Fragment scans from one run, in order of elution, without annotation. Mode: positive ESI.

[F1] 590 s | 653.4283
strong (>30%): 653.428
weak (<5%): 123.039 137.054 179.067 181.080 184.884 193.080 197.073 237.107 295.152 313.159 634.899 635.153 635.401

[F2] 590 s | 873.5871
strong (>30%): 873.589
weak (<5%): 123.038 181.080 195.095 226.949 237.107 325.155 381.181 853.886 854.215 871.583 871.674

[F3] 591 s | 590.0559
strong (>30%): 587.538 588.542 590.054
weak (<5%): 123.038 137.055 158.961 181.078 183.060 197.076 211.091 252.871 255.115 293.130 529.450

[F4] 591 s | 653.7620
strong (>30%): 653.761
weak (<5%): 123.040 181.080 193.079 195.095 197.074 221.111 237.107 251.123 295.149 323.141 329.152 635.151 651.428

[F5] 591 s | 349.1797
strong (>30%): 349.177
weak (<5%): 123.040 193.080 235.090 237.104 247.126 277.136 291.149 292.152 293.130 293.165 347.172 347.207 347.250

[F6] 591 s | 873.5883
strong (>30%): 873.587
weak (<5%): 123.039 195.095 197.079 200.947 226.947 251.119 269.131 853.882 854.212 871.390 871.443 871.535 871.597

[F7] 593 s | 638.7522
strong (>30%): 638.751
medium (5-30%): 123.039 635.402
weak (<5%): 137.055 181.079 195.094 200.948 209.074 226.947 237.107 283.258 325.156 635.155 635.652

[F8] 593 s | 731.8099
strong (>30%): 731.809
weak (<5%): 123.039 137.055 181.080 184.884 197.074 200.950 209.073 226.946 237.106 252.868 320.860 715.697 729.580

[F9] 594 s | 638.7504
strong (>30%): 638.751
medium (5-30%): 635.402
weak (<5%): 123.039 137.054 179.068 181.079 195.095 197.075 200.947 211.091 253.099 255.114 329.153 635.646

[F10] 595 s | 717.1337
strong (>30%): 717.133
weak (<5%): 123.039 193.078 195.097 197.074 253.137 255.116 267.117 669.391 670.403 702.388 713.458 715.449 715.551

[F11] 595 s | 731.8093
strong (>30%): 731.809
medium (5-30%): 123.039
weak (<5%): 137.055 181.080 197.075 226.946 237.106 320.858 385.178 728.479 728.982 729.366 729.477 729.578

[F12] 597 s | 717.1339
strong (>30%): 717.132
weak (<5%): 123.040 137.053 181.079 195.093 197.072 209.074 255.114 669.398 670.396 702.394 715.332 715.383 715.568

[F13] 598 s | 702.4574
strong (>30%): 702.457
medium (5-30%): 226.946 698.975 699.475
weak (<5%): 123.040 181.081 195.094 197.075 237.107 329.150 369.178 682.681 699.541 699.976

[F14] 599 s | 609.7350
strong (>30%): 609.734
medium (5-30%): 123.039 200.948
weak (<5%): 137.053 163.069 177.084 179.065 181.081 197.073 237.106 255.116 293.131 295.147 329.151

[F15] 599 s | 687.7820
strong (>30%): 687.782
weak (<5%): 123.040 137.054 181.080 195.093 197.077 237.104 329.149 671.424 671.676 685.362 685.422 685.554 685.623

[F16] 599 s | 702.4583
strong (>30%): 702.457
medium (5-30%): 226.946 698.974 699.472
weak (<5%): 123.039 137.054 158.963 181.079 193.078 197.076 211.089 237.105 699.548 699.976

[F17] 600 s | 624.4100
strong (>30%): 622.018
medium (5-30%): 539.995 624.409
weak (<5%): 123.040 137.054 197.076 331.950 393.962 413.974 455.976 475.984 477.979 540.994 558.007

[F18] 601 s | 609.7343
strong (>30%): 609.734
medium (5-30%): 200.948
weak (<5%): 123.039 137.054 181.080 193.080 195.094 226.949 237.106 251.119 255.114 293.129 329.151 336.921

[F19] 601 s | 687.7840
strong (>30%): 687.782
weak (<5%): 123.039 137.053 181.080 195.094 197.074 209.072 237.106 329.149 671.673 685.337 685.422 685.519 685.560

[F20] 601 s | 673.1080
strong (>30%): 673.106
weak (<5%): 123.039 181.082 197.074 200.949 226.946 237.104 255.113 329.151 369.180 660.419 670.450 671.426 671.551

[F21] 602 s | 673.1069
strong (>30%): 673.105
weak (<5%): 123.039 137.055 181.078 197.075 200.947 209.074 295.143 329.148 670.447 671.369 671.424 671.488 671.547

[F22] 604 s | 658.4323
strong (>30%): 658.432
medium (5-30%): 123.039
weak (<5%): 137.054 181.080 193.080 195.094 197.074 209.073 237.105 255.117 329.151 638.406 655.544 656.553

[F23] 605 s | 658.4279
strong (>30%): 658.427
medium (5-30%): 123.038
weak (<5%): 137.054 181.079 183.056 197.076 209.074 223.090 226.948 237.106 295.144 329.146 655.546 656.540

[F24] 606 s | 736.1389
strong (>30%): 736.140
weak (<5%): 123.039 158.958 181.080 193.080 200.946 211.089 226.946 251.117 255.112 309.158 733.456 733.533 734.471

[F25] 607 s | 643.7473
strong (>30%): 643.747
medium (5-30%): 123.038 181.075 197.073
weak (<5%): 137.053 200.943 209.071 237.101 313.151 329.146 627.633 641.322 641.407 641.481

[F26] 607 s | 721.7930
strong (>30%): 721.792
weak (<5%): 123.036 158.958 181.077 197.070 209.071 226.945 237.100 329.145 686.412 708.183 719.191 719.438 719.571

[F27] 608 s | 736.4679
strong (>30%): 736.467
weak (<5%): 137.052 181.077 197.069 200.947 209.072 223.089 226.942 237.100 295.140 723.435 733.524 734.449 734.508

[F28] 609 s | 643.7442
strong (>30%): 643.744
medium (5-30%): 123.037
weak (<5%): 181.078 197.069 200.943 237.100 251.118 329.144 640.413 640.914 641.317 641.410 641.485 641.561

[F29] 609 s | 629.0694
strong (>30%): 629.070
weak (<5%): 123.037 137.050 181.077 193.075 195.090 197.071 237.101 255.112 329.145 571.488 627.311 627.390 627.503

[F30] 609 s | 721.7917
strong (>30%): 721.790
weak (<5%): 123.037 193.076 195.092 209.069 211.087 216.914 226.944 237.098 255.111 267.111 329.144 719.345 719.685

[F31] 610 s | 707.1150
strong (>30%): 707.116
weak (<5%): 123.037 137.051 181.075 200.945 226.943 237.100 255.105 329.143 336.914 686.671 704.430 705.349 705.490

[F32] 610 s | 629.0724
strong (>30%): 629.072
weak (<5%): 123.037 137.053 181.078 193.075 195.091 197.072 237.102 255.109 309.158 313.153 329.148 627.385 627.512

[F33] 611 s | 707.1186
strong (>30%): 707.119
weak (<5%): 123.037 137.052 181.077 195.092 197.070 200.944 226.942 237.102 255.110 295.142 403.181 705.447 705.543

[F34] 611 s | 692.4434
strong (>30%): 692.443
weak (<5%): 123.038 137.051 181.077 195.093 197.071 216.918 226.944 237.103 255.112 329.146 385.171 675.168 689.513

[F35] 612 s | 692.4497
strong (>30%): 692.450
weak (<5%): 121.059 123.040 181.079 193.077 195.092 197.073 226.945 237.102 255.110 387.190 674.925 675.166 675.424

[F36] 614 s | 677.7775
strong (>30%): 677.777
medium (5-30%): 200.948 674.926 675.177 675.429
weak (<5%): 123.040 137.054 181.079 195.095 197.074 329.147 629.078 675.679 675.935

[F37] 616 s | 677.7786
strong (>30%): 677.777
medium (5-30%): 200.947
weak (<5%): 123.039 137.054 181.080 193.079 197.073 237.105 313.156 329.152 674.928 675.177 675.419 675.673

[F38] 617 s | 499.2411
strong (>30%): 123.039 158.960 179.101 181.080 193.080 209.075 226.950 237.103 255.114
medium (5-30%): 121.060 137.054 197.074 235.126 497.261

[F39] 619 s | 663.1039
strong (>30%): 663.104
weak (<5%): 123.039 137.055 181.080 193.077 197.074 207.092 209.076 226.947 237.107 255.114 279.115 329.148 661.522

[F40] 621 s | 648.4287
strong (>30%): 648.429
weak (<5%): 123.038 137.054 181.081 195.096 197.075 237.104 255.113 267.114 327.134 329.151 341.146 585.510 645.537

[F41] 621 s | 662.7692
strong (>30%): 662.767
weak (<5%): 123.039 137.054 181.080 197.073 209.074 211.089 226.947 235.123 251.123 255.112 329.151 659.514 660.415

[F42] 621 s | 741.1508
strong (>30%): 741.150
weak (<5%): 123.038 137.054 181.081 197.074 200.946 209.077 237.101 253.097 311.139 329.150 737.490 738.487 739.359

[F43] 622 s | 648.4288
strong (>30%): 648.428
weak (<5%): 123.039 137.056 181.080 183.058 195.094 197.075 209.074 255.116 265.101 295.146 313.159 329.152 645.507

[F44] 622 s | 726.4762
strong (>30%): 726.476
weak (<5%): 123.039 179.065 181.080 195.095 209.073 221.112 226.946 237.105 253.102 255.113 685.422 722.960 723.439

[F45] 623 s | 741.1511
strong (>30%): 741.153
weak (<5%): 123.040 137.055 181.080 197.073 226.947 237.105 255.115 329.153 336.919 367.166 737.483 738.495 739.578

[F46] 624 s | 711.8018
strong (>30%): 711.801
weak (<5%): 123.038 137.054 179.100 195.095 197.074 200.949 209.072 221.111 235.129 237.103 251.121 267.117 295.146

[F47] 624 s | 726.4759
strong (>30%): 726.476
weak (<5%): 123.039 137.053 181.081 193.078 197.076 209.076 235.127 255.115 329.150 385.175 685.421 686.427 723.389

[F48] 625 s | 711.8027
strong (>30%): 711.801
weak (<5%): 123.039 137.054 181.079 195.096 197.075 200.949 209.073 223.089 226.946 237.103 255.116 295.148 369.178

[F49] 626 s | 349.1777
strong (>30%): 349.177
medium (5-30%): 293.131
weak (<5%): 123.039 179.063 221.110 233.110 235.087 237.105 289.140 291.150 293.166 347.168 347.216 347.247

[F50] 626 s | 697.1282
strong (>30%): 697.125
medium (5-30%): 695.213 695.464
weak (<5%): 123.040 137.056 181.078 209.073 226.947 255.114 311.139 648.763 678.430 678.677 694.963

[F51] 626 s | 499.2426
strong (>30%): 90.976 123.039 137.054 158.960 181.080 195.095 197.074 226.946 237.106 251.121 255.115
medium (5-30%): 193.079 223.089 267.114

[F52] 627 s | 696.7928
strong (>30%): 696.792
medium (5-30%): 123.038 694.961 695.213
weak (<5%): 137.054 158.961 197.074 209.074 223.090 226.948 309.162 311.136 648.428 678.682

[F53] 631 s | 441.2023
strong (>30%): 123.039 179.064 181.081 195.095 197.074 209.075 235.126 237.105 255.115 295.147 439.224
medium (5-30%): 121.061 137.055 183.058

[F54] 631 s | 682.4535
strong (>30%): 682.453
weak (<5%): 123.039 181.080 193.081 197.074 209.075 221.109 226.949 323.141 325.155 329.152 385.173 679.189 679.441

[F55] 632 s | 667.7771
strong (>30%): 667.777
weak (<5%): 123.039 137.054 181.080 193.080 195.096 209.077 226.948 237.106 295.146 309.161 311.141 329.149 648.094

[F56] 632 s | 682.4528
strong (>30%): 682.452
weak (<5%): 123.039 137.055 181.081 193.082 195.096 197.074 237.106 295.147 323.140 329.151 678.938 679.448 680.450

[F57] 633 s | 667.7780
strong (>30%): 667.777
weak (<5%): 123.040 137.055 181.082 193.081 195.096 197.075 200.949 223.089 226.948 237.105 255.114 329.154 365.185

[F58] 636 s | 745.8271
strong (>30%): 745.826
weak (<5%): 123.040 137.055 181.080 195.097 197.075 200.950 313.155 329.154 385.176 726.213 743.383 743.558 743.604

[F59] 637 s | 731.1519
strong (>30%): 731.150
weak (<5%): 123.040 193.082 197.077 226.946 237.105 253.099 727.606 727.988 728.489 728.599 728.991 729.571 729.626

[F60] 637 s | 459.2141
strong (>30%): 123.040 137.055 181.081 183.060 197.073 255.115
medium (5-30%): 121.061 179.065 193.080 195.095 237.106 269.132 329.149 457.336

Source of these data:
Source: Mus musculus
MS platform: maXis
Preparation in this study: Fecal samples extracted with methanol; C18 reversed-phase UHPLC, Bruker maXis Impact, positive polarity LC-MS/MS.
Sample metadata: extract: methanol; material: feces; method: C18 RP-UHPLC, positive mode, maXis Impact
Title: SEED Mouse Fecal
Repository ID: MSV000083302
